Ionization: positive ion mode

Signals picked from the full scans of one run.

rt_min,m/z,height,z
0.03,230.890,3.8e3,-
0.06,241.979,3.9e3,-
0.09,255.010,4.5e3,-
0.10,257.975,6.6e3,-
0.10,145.001,4.0e3,-
0.16,279.092,7.0e3,-
0.16,220.166,4.9e3,1
0.18,220.026,6.8e3,-
0.19,126.989,4.4e3,-
0.19,218.977,4.7e3,-
0.20,232.927,6.1e3,-
0.20,255.945,1.0e4,-
0.20,272.936,5.4e3,-
0.22,279.096,6.8e3,-
0.22,129.978,4.1e3,-
0.22,241.979,3.9e3,-
0.24,231.907,5.3e3,-
0.25,126.989,4.4e3,-
0.26,145.001,4.4e3,-
0.27,295.120,9.4e3,-
0.27,279.092,6.1e3,-
0.27,297.116,6.1e3,-
0.27,202.013,4.3e3,-
0.27,236.999,4.3e3,-
0.28,305.149,6.4e3,-
0.28,204.224,5.0e3,-
0.28,239.969,4.2e3,-
0.28,259.143,3.9e3,-
0.29,265.143,8.5e3,-
0.29,208.085,5.3e3,-
0.29,129.137,2.8e4,1
0.29,112.111,2.1e4,1
0.30,257.979,2.0e4,-
0.30,255.942,1.3e4,-
0.30,323.093,8.3e3,-
0.30,145.008,7.4e3,-
0.30,168.023,7.0e3,-
0.30,186.035,5.2e3,-
0.30,202.630,4.3e3,-
0.31,187.057,2.6e4,1
0.31,260.010,2.6e4,-
0.31,151.035,2.3e4,1
0.31,82.013,2.1e4,-
0.31,243.999,2.0e4,-
0.31,169.045,1.6e4,-
0.31,239.966,1.5e4,-
0.31,146.028,1.3e4,-
0.31,198.939,1.3e4,-
0.31,95.058,1.2e4,-
0.31,126.997,9.0e3,-
0.31,261.011,8.1e3,-
0.31,199.611,7.4e3,-
0.31,341.101,6.9e3,-
0.31,168.565,6.6e3,-
0.31,159.559,5.2e3,-
0.31,73.530,4.8e3,-
0.31,245.234,4.6e3,-
0.31,275.987,3.8e3,-
0.31,126.102,2.8e4,1
0.31,342.104,6.4e3,-
0.31,216.950,5.2e3,-
0.32,299.042,1.5e4,-
0.32,262.140,8.3e3,-
0.32,218.154,7.7e3,-
0.32,169.095,2.0e4,-
0.32,375.140,1.7e4,-
0.32,422.969,7.7e3,-
0.33,336.845,2.7e4,-
0.33,475.078,2.7e4,-
0.33,494.979,2.1e4,-
0.33,376.975,2.0e4,-
0.33,391.113,1.7e4,-
0.33,436.947,1.7e4,-
0.33,361.001,1.7e4,-
0.33,679.040,1.6e4,-
0.33,304.897,1.6e4,-
0.33,442.965,1.5e4,-
0.33,611.052,1.4e4,-
0.33,189.160,1.3e4,-
0.33,596.918,1.2e4,-
0.33,200.041,1.2e4,-
0.33,646.926,9.3e3,-
0.33,572.920,8.4e3,-
0.33,178.058,8.3e3,-
0.33,188.175,7.5e3,-
0.33,472.822,7.5e3,-
0.33,471.135,6.8e3,-
0.33,403.148,5.0e3,-
0.33,308.983,4.8e3,-
0.33,293.009,4.2e3,-
0.33,640.911,4.1e3,-
0.33,448.982,3.9e3,-
0.33,610.890,2.6e4,-
0.33,402.982,2.6e4,-
0.33,358.837,2.3e4,-
0.33,342.862,2.2e4,-
0.33,390.950,2.1e4,-
0.33,578.778,2.0e4,-
0.33,526.762,2.0e4,-
0.33,242.926,2.0e4,-
0.33,462.866,1.9e4,-
0.33,124.922,1.8e4,-
0.33,512.788,1.8e4,-
0.33,428.826,1.6e4,-
0.33,367.963,1.4e4,-
0.33,197.101,1.2e4,-
0.33,319.020,1.2e4,-
0.33,371.031,1.1e4,-
0.33,419.119,7.0e3,-
0.33,503.082,6.8e3,-
0.33,392.949,6.3e3,-
0.33,106.950,5.2e3,-
0.33,446.896,4.3e3,-
0.34,196.048,1.4e4,-
0.34,179.091,8.1e3,-
0.34,196.877,2.4e4,-
0.34,203.932,1.1e4,-
0.34,217.937,7.9e3,-
0.34,180.904,7.4e3,-
0.34,300.970,5.6e3,-
0.34,398.033,4.6e3,-
0.35,162.955,2.8e4,-
0.35,364.908,2.0e4,-
0.35,385.002,2.0e4,-
0.35,263.015,1.3e4,-
0.35,348.934,2.8e4,-
0.35,189.135,2.5e4,-
0.35,246.090,2.3e4,-
0.35,137.071,2.1e4,-
0.35,332.958,2.0e4,-
0.35,185.959,1.7e4,-
0.35,353.053,1.7e4,-
0.35,374.096,1.3e4,-
0.35,169.985,1.1e4,-
0.35,532.001,1.1e4,-
0.35,516.026,1.1e4,-
0.35,157.109,9.3e3,-
0.35,479.957,8.4e3,-
0.35,331.072,7.8e3,-
0.35,333.181,6.2e3,-
0.35,301.187,5.5e3,-
0.35,341.989,5.5e3,-
0.36,124.999,2.7e4,-
0.36,414.004,1.2e4,-
0.36,430.008,1.1e4,-
0.36,290.149,1.0e4,-
0.36,347.035,8.2e3,-
0.36,86.096,6.8e3,-
0.36,357.059,6.5e3,-
0.36,510.010,6.0e3,-
0.36,288.985,5.0e3,-
0.36,494.041,4.8e3,-
0.36,261.948,4.1e3,-
0.36,527.075,2.0e4,-
0.36,276.157,1.8e4,-
0.36,511.102,1.8e4,-
0.36,126.021,1.6e4,-
0.36,304.162,1.5e4,-
0.36,102.054,1.4e4,-
0.36,373.032,8.3e3,-
0.36,283.020,6.8e3,-
0.36,409.002,6.6e3,-
0.36,113.069,6.5e3,-
0.36,359.924,5.5e3,-
0.36,298.993,5.2e3,-
0.36,908.275,5.1e3,-
0.36,285.013,4.5e3,-
0.36,445.014,4.3e3,-
0.36,319.998,4.2e3,-
0.36,549.059,3.9e3,-
0.37,219.047,2.1e4,-
0.37,335.075,1.2e4,-
0.37,344.086,1.0e4,-
0.37,324.052,9.6e3,-
0.37,340.021,9.1e3,-
0.37,255.065,6.9e3,-
0.37,254.069,5.9e3,-
0.37,334.035,4.8e3,-
0.37,375.100,4.5e3,-
0.37,114.065,2.0e4,-
0.37,261.104,1.1e4,-
0.37,381.961,9.3e3,-
0.37,370.069,4.2e3,-
0.37,83.059,3.9e3,-
0.37,708.266,3.8e3,-
0.38,288.246,2.6e4,-
0.38,332.097,2.1e4,-
0.38,274.093,2.1e4,-
0.38,158.128,1.3e4,-
0.38,584.164,1.1e4,1
0.38,138.054,1.0e4,-
0.38,171.148,8.8e3,-
0.38,568.190,8.0e3,1
0.38,256.017,5.9e3,-
0.38,326.957,1.6e4,-
0.38,102.090,1.4e4,-
0.38,213.001,9.5e3,-
0.38,705.192,7.9e3,-
0.38,689.215,5.5e3,-
0.38,70.063,5.4e3,-
